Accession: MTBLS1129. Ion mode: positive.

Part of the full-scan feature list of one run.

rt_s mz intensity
54 229.046 3.3e3
54 170.012 2.9e3
54 351.122 3.1e3
55 189.007 7.7e3
55 205.065 7.6e3
55 322.076 4.6e3
55 272.960 3.5e3
55 132.102 2.2e4
55 344.058 4.1e3
55 233.043 3.7e3
55 292.084 3.2e3
55 347.151 3.1e3
55 301.143 2.9e3
56 86.097 2.0e4
56 300.008 5.3e3
56 360.024 3.6e3
56 200.077 3.3e3
56 234.065 3.0e3
56 279.092 7.2e3
57 239.969 3.2e3
57 108.537 4.2e3
58 159.969 1.5e4
58 231.907 3.4e3
58 357.079 3.1e3
58 220.023 9.8e3
58 118.123 5.8e3
58 236.992 3.0e3
58 250.080 2.6e3
58 176.038 1.3e4
60 432.239 1.6e4
60 200.077 7.7e3
60 359.042 6.0e3
60 259.114 4.1e3
60 343.065 3.6e3
60 323.126 3.1e3
60 341.034 2.7e3
60 301.143 2.3e4
60 347.149 2.2e4
60 432.235 1.7e4
60 275.090 1.3e4
60 470.185 1.3e4
60 319.152 1.3e4
60 234.065 1.0e4
60 300.008 9.3e3
60 399.111 8.6e3
60 360.180 7.3e3
60 229.087 6.8e3
60 327.054 6.2e3
60 364.139 6.0e3
60 232.029 5.1e3
60 454.216 4.3e3
60 403.105 4.0e3
60 331.173 3.9e3
60 462.198 3.7e3
61 318.018 5.0e3
61 265.116 4.7e3
61 317.115 4.1e3
61 488.198 3.3e3
61 251.058 2.8e3
61 369.131 2.7e3
61 198.941 1.4e4
61 77.039 1.2e4
61 318.879 1.1e4
61 188.919 1.1e4
61 231.910 8.1e3
61 350.835 7.9e3
61 151.035 7.6e3
61 91.054 6.1e3
61 199.188 3.6e3
61 101.951 3.4e3
61 463.197 3.3e3
61 132.903 2.6e3
63 385.131 3.4e3
64 165.048 4.5e3
64 220.026 1.1e4
65 272.936 3.6e3
65 236.992 2.7e3
65 236.073 2.0e4
65 255.000 4.3e3
65 241.156 4.2e3
65 236.070 1.9e4
65 130.967 1.1e4
66 254.997 4.5e3
66 189.007 6.7e3
66 258.130 3.9e3
67 236.989 2.8e3
68 218.977 2.9e3
69 200.997 2.8e3
70 274.965 4.8e3
70 255.000 4.5e3
70 311.124 2.8e3
70 276.143 3.8e3
70 258.130 3.5e3
71 110.008 1.7e4
71 272.936 4.1e3
72 182.985 3.5e3
72 263.928 3.3e3
72 282.907 2.8e3
72 279.096 5.2e3
72 241.999 3.0e3
